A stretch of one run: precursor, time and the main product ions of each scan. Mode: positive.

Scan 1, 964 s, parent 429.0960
strong (>30%): 215.0752 147.0681 227.0712
medium (5-30%): 214.0773 213.0757 325.0035 73.0515 149.0467 148.0692 173.0269 261.0566 161.0290 226.0832 171.0097 154.9946 207.0377 171.0295 81.0763 135.1233 341.0156 158.0125 96.0926 107.0900
weak (<5%): 142.9827 216.0809 159.0089 225.0721 108.9233 326.0031 148.0313 117.9858 187.1525 225.1006 219.0062 239.1532 110.0831

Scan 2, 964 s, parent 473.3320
strong (>30%): 200.0676 473.3308 202.0654 132.0034
medium (5-30%): 201.0670 134.0013 199.0584 267.1230 130.9956
weak (<5%): 132.9986 268.1304 335.1882 269.1245 203.0697 150.0150 337.1889

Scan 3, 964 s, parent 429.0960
strong (>30%): 215.0752 73.0489
medium (5-30%): 147.0707 227.0806 149.0506 324.9911 214.0846 213.0707 191.0023 171.0252 95.0943 148.0743 216.0803 225.0776 325.9954 189.0247 326.1105 207.0424 261.0642 314.3172 81.0725 227.0677 91.0596 223.0555
weak (<5%): 326.9965 123.1229 119.0880 123.0896 144.9976 174.0248 325.0173 327.9765 151.0629 157.0223 281.0573 79.0554

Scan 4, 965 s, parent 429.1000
strong (>30%): 215.0742 147.0692 73.0491 227.0743 213.0784
medium (5-30%): 324.9840 214.0777 95.0892 103.0547 105.0746 216.0753 225.0733 261.0590 119.0874 341.0266 158.0148 159.0047 340.2295 207.0402 171.0115 131.9809 161.0426 79.0581 169.0131
weak (<5%): 161.0254 149.0471 205.9614 192.0038 207.0121 218.0216 325.9875 142.9911 128.9775 151.1172 227.0228 69.0728

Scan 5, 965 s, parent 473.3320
strong (>30%): 200.0678 473.3312 132.0036 202.0664
medium (5-30%): 134.0013 201.0685 267.1238 199.0610 130.9953
weak (<5%): 269.1266 268.1304 133.0013 335.1858 185.0448

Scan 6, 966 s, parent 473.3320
strong (>30%): 200.0674 473.3298 202.0660 132.0034
medium (5-30%): 134.0021 201.0662 267.1238 199.0597 130.9952
weak (<5%): 150.0134 269.1234 268.1308 335.1870

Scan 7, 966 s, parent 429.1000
strong (>30%): 215.0728 147.0691 227.0727 73.0491 213.0798
medium (5-30%): 214.0840 325.0030 161.0244 149.0498 105.0725 107.0856 216.0775 162.0251 225.0769 173.0261 226.0763 211.0154 149.0700 109.1038 176.1631 172.0162 96.0944 147.0109 159.0292 207.0379 214.0984 167.9911 325.9965 187.0321 140.9743 264.0629 85.0686 107.0658
weak (<5%): 228.0715 159.0092 311.2975

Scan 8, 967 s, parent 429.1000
strong (>30%): 215.0749 147.0708
medium (5-30%): 227.0735 149.0502 214.0775 213.0780 216.0767 73.0519 225.0835 74.0521 173.0299 130.9733 150.0512 341.0223 207.0123 161.0265 147.0022 91.0559 95.0861 81.0764 105.0741 261.0628
weak (<5%): 148.0708 107.0860 325.9900 183.0107 79.0590 149.0726 209.0355 259.0576 156.9962 398.3144 326.9904 401.2491 142.9730 211.9967

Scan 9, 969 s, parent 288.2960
strong (>30%): 88.0790 106.0914 288.2943 70.0698
medium (5-30%): 270.2841 178.9721 250.9672 118.0936 86.0590 107.0619 223.0408
weak (<5%): 88.0212 102.1003 134.9860 139.0695 151.0724 93.0789 104.0997 59.9324 60.0468 69.0696 107.0931 117.0221 224.9274 251.0085 92.0585 163.0254 222.9416 225.2508 248.9939

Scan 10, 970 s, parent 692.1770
strong (>30%): 692.1711
medium (5-30%): 527.2630 493.2752 481.2726
weak (<5%): 690.1666 224.0535 278.0999

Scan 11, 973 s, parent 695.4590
strong (>30%): 527.2624 493.2731 529.2614 481.2746 495.2727 494.2770 528.2672
medium (5-30%): 482.2787 483.2759 496.2791 224.0562 530.2701
weak (<5%): 277.0916 466.2674 278.1013 332.1504 484.2809 225.0634 439.2281 695.4680 280.1051 223.0464

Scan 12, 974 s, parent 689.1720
strong (>30%): 689.1727
weak (<5%): 632.3436 648.3834 649.3814 634.3378 343.0163

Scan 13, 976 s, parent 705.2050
strong (>30%): 705.2031
weak (<5%): 705.0209 705.5183

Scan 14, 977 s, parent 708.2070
strong (>30%): 708.2022 474.3245
medium (5-30%): 418.2624 362.1971 530.3829
weak (<5%): 419.2648 475.3262 124.0896 306.1367 481.2786 381.0522 531.3924 413.2591 230.0444 411.2698 318.1179 174.1333

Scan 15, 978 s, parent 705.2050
strong (>30%): 705.2053
weak (<5%): 704.5198 705.5903

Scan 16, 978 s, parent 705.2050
strong (>30%): 705.2038
weak (<5%): 705.2875

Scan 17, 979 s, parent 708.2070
strong (>30%): 708.2025
medium (5-30%): 474.3206 530.3936 362.1916 418.2623
weak (<5%): 694.5858 475.3207 486.2959 475.3414 419.2572 494.2891 363.2549 706.1794 528.2549 527.2667 124.0888 306.1592 691.5284 151.1528 474.3619 549.3428 230.2535 410.1240 383.2889 201.1801 594.3894 322.1672 405.2341 482.3026 212.0321 410.0181 153.8617 125.0987 485.2616 464.1436 706.2110

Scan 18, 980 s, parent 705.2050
strong (>30%): 705.2017
weak (<5%): 421.1933

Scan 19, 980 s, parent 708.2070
strong (>30%): 708.2042
medium (5-30%): 474.3222 418.2602 481.2766 475.3316
weak (<5%): 587.4330 530.3818 700.8962 527.2661 529.2543 706.1400 269.2536 479.2599 485.3046 695.5528 205.0170 362.1998 652.1418 482.2662 325.2212 706.6506 702.2078 362.2174 600.8632 169.9854 508.5088 384.1863 494.2763 329.2216 469.3204 528.4003 706.2016 130.0637 424.2024 527.2894 605.4229

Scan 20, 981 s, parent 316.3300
strong (>30%): 106.0893 88.0790 316.3323
medium (5-30%): 70.0689 298.3223 71.0886 230.0819 131.0661 231.1051 167.0795
weak (<5%): 143.9661 89.9455 274.1683 91.0621 107.0931 135.1174 176.9742 178.0749 89.0808 299.3091 85.1083 102.0923 73.0312 194.8740 204.1320 107.0793 124.9643 125.9760 172.1076 226.2186 272.3006

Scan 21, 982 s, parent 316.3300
strong (>30%): 88.0781 106.0889 70.0686 316.3329
medium (5-30%): 298.3166 107.0915 102.0989 97.0997 89.0801 157.0006 191.1015 179.7844 130.9774 134.0697 238.1212 262.1270 103.0969
weak (<5%): 130.0843 150.1091 254.2932 71.0839 95.0886 121.0783

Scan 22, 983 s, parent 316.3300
strong (>30%): 88.0792 106.0898
medium (5-30%): 70.0679 102.0940 316.3311 130.0687 298.3200 272.3140 57.0705
weak (<5%): 72.0946 87.0673 107.0952 278.1601 180.0942 247.1429 273.2975 165.0783 212.1091 149.0822 178.0784 213.1216 254.1412 299.3329 227.2618 263.1250 289.2513

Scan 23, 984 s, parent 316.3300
strong (>30%): 88.0795 106.0883 316.3269
medium (5-30%): 70.0669 298.3174 244.2720 71.0884 128.9928 102.0944 272.3086 165.0861 85.1044
weak (<5%): 116.0768 127.1402 86.0583 170.1055 150.0730 247.2300 83.0895 100.0742 107.0878 146.0836

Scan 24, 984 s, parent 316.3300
strong (>30%): 88.0796 106.0907 316.3273
medium (5-30%): 70.0687 69.0751 102.0963 117.9161 89.0860 71.0789 131.0824 142.1326 177.0754
weak (<5%): 71.0929 212.0988 98.0632 163.9081 278.1426 68.0520 77.0390 124.9753 238.1280 298.3082 114.0932 212.1169 254.2806 255.2946 76.9498 256.1796 298.3274

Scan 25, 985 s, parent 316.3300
strong (>30%): 88.0797 106.0892 316.3315
medium (5-30%): 298.2745 70.0680 102.0952 298.3177 300.3372 92.0553 85.1059
weak (<5%): 130.0707 161.0168 198.8430 216.1759 234.0802 237.1226 84.0843 125.9758 174.9784 263.1107 74.0646 95.0611 124.9721 272.2912 73.0347 60.9513 86.0664

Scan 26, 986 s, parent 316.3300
strong (>30%): 88.0791 316.3284 106.0895
medium (5-30%): 298.3203 102.0988 70.0688 129.9757
weak (<5%): 85.1037 71.0895 238.1187 107.0920 212.1136 71.0744 175.0723 300.3485 148.0906 213.1036 72.0936 135.1080 254.2872 138.0759 236.1026 259.1586 261.1169

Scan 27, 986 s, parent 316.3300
strong (>30%): 106.0896 88.0797 316.3255 70.0656
medium (5-30%): 298.3158 102.0964 71.0889 70.0717 85.1059 89.0704 195.8646 254.2874
weak (<5%): 263.1285 124.0922 303.1123 299.3279 221.1324 91.0581 299.3418 58.0679 197.0628 201.9790 299.3179 136.1035 172.9876 237.1195

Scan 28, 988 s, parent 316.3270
strong (>30%): 88.0790 316.3291 106.0910
medium (5-30%): 70.0680 102.0950 71.0888 298.3160 89.0838
weak (<5%): 85.0697 85.1043 109.1051 298.3341 81.0487 302.3007 57.0758 134.0382 70.8769 212.1107 237.1125 238.1261 95.0732 289.1855 107.0936 71.0775 105.0746 232.8848 250.1113

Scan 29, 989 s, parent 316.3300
strong (>30%): 88.0795 316.3290 106.0896
medium (5-30%): 135.0681 298.3271 70.0682 133.9045 86.1068 254.2841 144.9523 270.2861
weak (<5%): 212.1125 127.0875 71.0714 244.2645 102.0996 120.9101 213.1172 236.1134 102.0921 151.0636 179.1700 89.0762 237.1301 300.3195 174.9607 98.0948 105.0728

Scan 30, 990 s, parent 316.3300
strong (>30%): 106.0887 316.3261 88.0798
medium (5-30%): 70.0674 71.0903 102.0947 300.2913 85.1037 223.1121 272.2968 298.3162 202.8091 299.3140
weak (<5%): 193.9911 211.1069 298.3423 89.0851 278.1588 99.9565 120.0846 131.0824 146.9520 180.0908 57.0713 238.1180 303.1831 69.0355

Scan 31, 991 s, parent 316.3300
strong (>30%): 88.0772 316.3272 106.0896
medium (5-30%): 70.0707 85.1051 299.3295 298.3209 71.0878 102.0938 216.0325 100.0779 213.1211 107.0924 86.0612
weak (<5%): 104.1020 205.1046 161.1250 272.3026 104.0520 161.0124 185.0847 148.1109 213.1103 257.2393 124.9683 238.1306 297.1412

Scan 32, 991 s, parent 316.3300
strong (>30%): 88.0796 316.3283 106.0905
medium (5-30%): 70.0680 298.3202 254.2855 102.0980 85.1030 103.0970 222.0861 213.1246 71.0907 107.0993
weak (<5%): 118.0634 82.0683 66.0381 237.1349 299.2984 136.0687 196.0945 297.2042 201.0737 255.0165 287.1281 110.0961 160.0787 201.1622 299.3213 71.0697 89.0720 193.0787 302.1478

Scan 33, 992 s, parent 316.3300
strong (>30%): 316.3259 88.0790 106.0906
medium (5-30%): 70.0683 89.0737 102.0945 298.3072 272.2982 231.1296 56.0534 86.0994 107.0943 108.0647 299.3204 238.1067 298.3234 236.1106
weak (<5%): 85.1100 213.1178 212.1138 261.1205 298.3288 300.3246 237.8798 107.0645 138.0966 252.2769 90.0824 119.1017 153.8672 237.1238 270.2351 288.1732 154.1232 197.0875

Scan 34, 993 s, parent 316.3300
strong (>30%): 316.3285 88.0780 106.0899
medium (5-30%): 298.3181 102.0949 70.0678 213.1186 71.0883
weak (<5%): 245.1180 254.2887 107.0926 254.9889 250.9456 270.2538 215.0997 263.1184 288.3044 71.0711 303.1474 83.0930 89.0798 278.1532 86.0636 118.9143 101.0800 176.9799 252.2753 156.9728 161.1340 237.1246 79.0582 108.0936 236.1081 262.1200

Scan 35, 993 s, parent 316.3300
strong (>30%): 316.3305 88.0797 106.0936
medium (5-30%): 298.3231 70.0677 102.0958 85.1028 107.0618
weak (<5%): 124.9732 213.1263 275.1774 71.0876 272.3092 184.0908 275.2029 214.1200 107.0955 237.1118 98.9763 183.0677 57.9401 213.1133 299.3196

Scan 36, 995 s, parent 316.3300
strong (>30%): 88.0800 316.3267 106.0893 298.3160
medium (5-30%): 70.0678 102.0962 71.0905 213.1160 237.1163 311.2648 299.3266 85.1032
weak (<5%): 71.0686 107.0508 157.0937 270.2558 262.1185 263.1320 272.3196 133.0906 227.2606 73.0325 168.0968 172.0825 222.1013 300.3211 72.0745 153.0800 162.0618 261.1283 81.0697 124.0961 212.0988 254.2951

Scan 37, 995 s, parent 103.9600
strong (>30%): 65.0411 92.0523 93.0591 77.0431
medium (5-30%): 66.0481 78.0365 81.0751

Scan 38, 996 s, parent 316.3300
strong (>30%): 316.3280 106.0893 88.0794
medium (5-30%): 298.3184 70.0670 89.0839 272.3014 91.0628 213.1228
weak (<5%): 102.0968 254.2922 107.0966 193.8690 102.1088 132.0845 199.0967 255.2910 164.9021 301.1418 84.0841 85.1075 203.0851 71.0721 205.0984 265.1267 279.2540 106.1198 120.0816 209.0331 211.1125 212.1139 279.1543 299.3197 81.0734 100.0795 103.1024

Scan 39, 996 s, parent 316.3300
strong (>30%): 106.0906 316.3319 88.0786 70.0679
medium (5-30%): 102.0946 298.3181 71.0900 272.3032 165.0740 263.1461 213.1214 278.1501
weak (<5%): 157.0891 116.0741 108.0916 130.0687 214.1180 237.1194 72.0899 212.1132 107.0688 239.1761 254.2920 299.3329 79.0561 240.2950

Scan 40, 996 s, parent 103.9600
strong (>30%): 92.0533 65.0409
medium (5-30%): 80.0565 78.0385 67.0575 79.0557 66.0535 68.0554 77.0392 63.0308

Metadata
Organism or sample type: Burkholderia glumae
Acquired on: Xevo G2 Q-Tof
Study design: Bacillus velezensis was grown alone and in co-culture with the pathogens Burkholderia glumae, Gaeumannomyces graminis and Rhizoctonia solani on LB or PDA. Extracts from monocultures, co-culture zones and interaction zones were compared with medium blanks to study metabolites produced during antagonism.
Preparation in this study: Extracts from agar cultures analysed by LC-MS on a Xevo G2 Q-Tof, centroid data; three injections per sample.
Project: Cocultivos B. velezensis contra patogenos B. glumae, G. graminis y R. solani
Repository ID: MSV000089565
